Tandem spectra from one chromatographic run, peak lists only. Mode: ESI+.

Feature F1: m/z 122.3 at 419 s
mass/charge,height
78.9,7
80.8,37
89.9,9
93.8,2
94.8,2
101.9,86
104.0,22
104.9,12
109.8,12
110.6,100
118.4,2
122.0,13

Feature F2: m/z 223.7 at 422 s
mass/charge,height
137.0,2
147.0,3
149.0,6
163.1,4
164.1,3
164.9,8
167.0,3
176.9,98
178.1,6
179.0,5
180.0,3
181.1,8
181.9,15
183.0,78
187.1,4
192.3,3
195.1,6
196.0,3
200.9,100
205.1,50
206.1,9
207.1,6
209.1,4

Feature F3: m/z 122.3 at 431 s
mass/charge,height
78.9,6
80.8,22
89.9,6
101.9,91
104.0,15
104.9,8
110.1,38
110.8,100
122.0,14

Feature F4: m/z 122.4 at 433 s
mass/charge,height
80.7,9
101.9,100
103.9,6
104.9,4
110.2,34
110.8,98
122.1,7

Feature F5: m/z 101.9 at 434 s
mass/charge,height
90.3,100
99.2,58

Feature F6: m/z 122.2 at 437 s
mass/charge,height
58.8,2
78.9,8
80.8,53
89.9,9
94.0,5
101.3,6
101.9,74
103.9,32
104.9,25
110.0,20
110.7,100
114.8,2
122.1,27

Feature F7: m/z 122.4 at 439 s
mass/charge,height
80.8,10
101.8,100
104.0,5
104.8,3
110.2,36
110.8,81
122.1,7

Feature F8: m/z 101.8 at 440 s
mass/charge,height
81.3,4
90.4,100
99.2,35

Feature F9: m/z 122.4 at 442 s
mass/charge,height
80.7,7
101.9,96
103.9,5
104.9,3
110.0,21
110.7,100
119.5,2
122.1,6

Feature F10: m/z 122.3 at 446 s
mass/charge,height
79.0,2
80.7,11
89.9,3
101.8,89
103.9,8
104.9,4
110.0,20
110.7,100
122.0,5

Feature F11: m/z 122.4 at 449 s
mass/charge,height
80.8,7
101.9,100
104.0,5
104.9,3
109.3,4
110.1,26
110.8,96
122.1,7

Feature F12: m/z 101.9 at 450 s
mass/charge,height
81.4,5
90.4,100
99.2,55

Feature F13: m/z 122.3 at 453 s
mass/charge,height
78.9,2
80.8,10
89.9,2
101.9,99
103.9,8
104.9,4
110.1,22
110.7,100
122.1,8

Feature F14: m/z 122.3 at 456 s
mass/charge,height
78.9,3
80.8,11
89.8,4
101.8,81
104.0,9
104.9,6
109.4,6
110.7,100
122.0,9

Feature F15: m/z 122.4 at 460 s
mass/charge,height
80.8,7
101.9,95
104.0,4
104.9,2
109.3,3
110.1,21
110.7,100
122.2,4

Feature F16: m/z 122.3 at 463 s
mass/charge,height
78.9,8
80.8,32
89.8,4
93.9,5
95.0,2
101.8,98
103.9,22
104.9,14
109.9,19
110.7,100
122.1,19

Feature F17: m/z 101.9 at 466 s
mass/charge,height
81.4,4
90.3,100
99.1,38
101.8,2

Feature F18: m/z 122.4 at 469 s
mass/charge,height
80.8,6
101.9,83
103.9,4
104.9,3
109.9,15
110.6,100
119.5,2
122.0,3

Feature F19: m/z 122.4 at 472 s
mass/charge,height
80.8,8
89.9,2
101.9,97
103.9,5
105.0,3
110.0,29
110.7,100
119.6,3
122.1,6

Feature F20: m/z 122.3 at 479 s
mass/charge,height
78.9,4
80.7,14
89.9,3
101.8,78
103.9,11
104.9,7
110.6,100
111.5,2
119.5,2
122.0,11

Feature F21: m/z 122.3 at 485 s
mass/charge,height
78.8,2
80.8,11
90.0,3
101.9,76
103.9,5
105.0,5
110.5,100
122.0,8

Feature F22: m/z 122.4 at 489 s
mass/charge,height
80.8,8
101.8,96
104.0,6
104.9,4
110.0,15
110.7,100
122.2,6

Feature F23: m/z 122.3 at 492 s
mass/charge,height
78.9,4
80.8,15
90.0,3
101.9,89
104.0,9
105.0,6
110.1,33
110.7,100
119.0,3
119.7,2
122.1,12

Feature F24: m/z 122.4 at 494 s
mass/charge,height
80.8,7
101.9,98
103.9,6
104.9,3
110.0,22
110.6,100
122.1,7

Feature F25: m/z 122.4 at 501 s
mass/charge,height
78.9,2
80.8,9
101.8,98
104.0,5
104.9,4
110.1,15
110.7,100
122.1,11

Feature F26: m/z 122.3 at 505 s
mass/charge,height
78.9,4
80.8,30
89.9,6
101.9,100
103.9,17
104.9,10
110.1,38
110.8,92
122.1,17

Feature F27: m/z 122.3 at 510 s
mass/charge,height
80.8,12
90.0,2
101.9,91
103.9,8
104.9,5
109.9,15
110.6,100
119.3,5
122.1,9

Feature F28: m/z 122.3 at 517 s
mass/charge,height
78.9,5
80.8,15
89.9,3
101.9,93
103.9,10
105.0,5
110.0,21
110.7,100
122.1,14

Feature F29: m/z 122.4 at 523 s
mass/charge,height
80.8,9
101.9,88
104.0,4
104.9,3
110.0,20
110.7,100
119.3,3
122.1,8

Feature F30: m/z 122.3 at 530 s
mass/charge,height
80.8,24
89.9,5
101.9,94
104.0,13
104.9,8
110.1,28
110.7,100
119.2,3
122.0,13

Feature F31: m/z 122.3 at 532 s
mass/charge,height
78.9,4
80.7,20
89.9,3
101.9,100
104.0,10
105.0,7
110.0,24
110.7,98
119.4,3
122.0,13

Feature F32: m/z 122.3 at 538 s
mass/charge,height
80.8,19
89.9,3
101.9,85
103.9,13
104.9,6
110.0,23
110.7,100
122.1,11

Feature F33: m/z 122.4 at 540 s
mass/charge,height
80.8,8
101.9,95
104.0,3
105.0,2
109.8,14
110.7,100
122.2,4

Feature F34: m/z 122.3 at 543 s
mass/charge,height
78.9,4
80.7,32
89.9,6
93.7,2
101.8,100
103.9,17
104.9,9
110.2,47
110.8,70
119.3,3
122.0,24

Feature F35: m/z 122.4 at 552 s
mass/charge,height
80.8,8
101.8,84
104.0,5
105.0,2
110.0,18
110.7,100
122.1,7

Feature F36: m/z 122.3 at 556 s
mass/charge,height
80.8,17
89.9,3
101.9,94
103.9,10
104.9,6
110.1,17
110.7,100
122.1,12

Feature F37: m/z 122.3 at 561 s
mass/charge,height
78.9,3
80.8,14
90.0,2
94.0,2
101.9,77
104.0,8
105.0,4
109.5,5
110.6,100
119.6,2
122.1,7

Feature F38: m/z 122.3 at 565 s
mass/charge,height
78.8,7
80.8,51
89.9,6
94.0,5
101.9,100
103.9,29
105.0,12
110.2,53
110.8,86
119.8,2
122.0,24

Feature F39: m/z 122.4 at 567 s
mass/charge,height
80.7,6
101.9,94
103.9,3
104.9,2
110.0,21
110.7,100
122.2,7

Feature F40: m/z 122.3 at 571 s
mass/charge,height
80.8,20
89.9,3
101.9,100
103.9,7
104.9,6
110.1,35
110.8,77
122.1,10

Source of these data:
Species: Maclura tricuspidata
Mass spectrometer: LCQ Fleet
Preparation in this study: LCQ Fleet ion trap LC-MS of isolated compounds.
Sample: method: LCQ Fleet; run type: standard
Data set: Cudrania
